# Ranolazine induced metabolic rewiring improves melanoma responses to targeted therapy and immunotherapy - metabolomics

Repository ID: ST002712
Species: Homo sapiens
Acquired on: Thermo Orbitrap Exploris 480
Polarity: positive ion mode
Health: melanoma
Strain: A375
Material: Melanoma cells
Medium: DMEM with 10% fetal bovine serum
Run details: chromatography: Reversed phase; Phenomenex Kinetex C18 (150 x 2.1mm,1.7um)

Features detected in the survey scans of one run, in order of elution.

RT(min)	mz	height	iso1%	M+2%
3.98	166.991	7.9e4	-	-
3.98	81.070	4.8e4	-	-
3.98	145.986	4.1e4	-	-
3.99	325.921	5.4e4	-	-
3.99	406.241	5.2e4	-	-
3.99	298.246	4.7e4	-	-
3.99	113.060	4.1e4	-	-
3.99	199.029	6.6e5	-	-
3.99	176.013	4.6e5	-	-
3.99	127.972	1.1e5	-	-
3.99	106.992	7.3e4	-	-
3.99	169.002	5.5e4	-	-
3.99	231.971	5.3e4	-	-
3.99	171.101	4.6e4	-	-
4.00	130.008	6.0e5	-	-
4.00	143.040	5.2e5	-	-
4.00	117.028	7.3e4	-	-
4.00	115.527	7.2e4	-	-
4.00	432.026	4.6e4	-	-
4.00	97.969	4.4e4	-	-
4.00	148.019	2.1e5	-	-
4.00	161.050	1.7e5	-	-
4.00	171.034	1.4e5	-	-
4.00	307.511	7.3e4	-	-
4.01	112.520	1.3e5	-	-
4.01	175.018	5.9e4	-	-
4.01	200.033	5.6e4	-	-
4.01	116.976	4.6e4	-	-
4.01	549.972	4.8e4	-	-
4.01	163.018	4.7e4	-	-
4.02	200.766	8.9e4	-	-
4.02	204.045	8.0e4	-	-
4.02	403.215	4.8e4	-	-
4.02	536.165	6.9e4	-	-
4.02	611.185	4.9e4	-	-
4.02	111.530	4.6e4	-	-
4.03	113.029	5.3e4	-	-
4.03	281.267	4.3e4	-	-
4.03	165.994	4.3e4	-	-
4.03	92.504	4.3e4	-	-
4.03	171.101	4.3e4	-	-
4.03	83.039	5.3e4	-	-
4.04	129.018	4.2e4	-	-
4.04	219.174	5.1e4	-	-
4.04	111.023	4.7e4	-	-
4.04	385.347	4.2e4	-	-
4.05	534.647	4.8e4	-	-
4.05	112.018	9.7e5	-	-
4.06	117.530	4.9e4	-	-
4.06	140.068	4.5e4	-	-
4.06	171.101	5.1e4	-	-
4.07	99.014	3.9e5	-	-
4.07	606.783	4.8e4	-	-
4.07	156.138	4.2e4	-	-
4.07	107.020	4.9e4	-	-
4.07	198.149	4.2e4	-	-
4.08	90.977	4.1e4	-	-
4.09	411.021	5.8e4	-	-
4.09	159.076	4.5e4	-	-
4.10	163.046	4.6e4	-	-
4.10	432.026	4.3e4	-	-
4.10	185.116	4.3e4	-	-
4.12	321.987	1.8e5	-	-
4.12	184.003	4.1e4	-	-
4.12	255.251	4.1e4	-	-
4.13	93.004	1.2e5	-	-
4.13	171.101	4.5e4	-	-
4.14	250.612	4.1e4	-	-
4.14	197.117	4.1e4	-	-
4.15	194.118	4.4e4	-	-
4.15	113.517	8.3e4	-	-
4.16	301.474	2.1e5	-	-
4.16	94.003	6.0e4	-	-
4.16	111.055	4.1e4	-	-
4.16	144.982	7.4e5	5	-
4.16	110.023	4.8e4	-	-
4.17	195.102	4.3e4	-	-
4.18	578.913	6.3e4	-	-
4.18	343.450	4.1e4	-	-
4.19	102.010	5.7e4	-	-
4.20	114.517	5.1e4	-	-
4.21	171.101	5.4e4	-	-
4.21	99.034	4.2e4	-	-
4.21	227.410	1.1e5	-	-
4.22	183.988	5.4e4	-	-
4.22	112.519	4.4e4	-	-
4.23	99.512	4.5e5	-	-
4.23	94.547	6.5e4	-	-
4.24	171.101	4.8e4	-	-
4.24	270.142	4.4e4	-	-
4.25	190.993	9.5e4	-	-
4.25	183.988	4.7e4	-	-
4.27	403.215	6.2e4	-	-
4.27	403.219	4.7e4	-	-
4.27	155.993	4.4e4	-	-
4.27	185.117	4.4e4	-	-
4.28	113.547	4.2e4	-	-
4.28	171.102	8.0e4	-	-
4.29	173.078	5.0e4	-	-
4.29	99.034	4.5e4	-	-
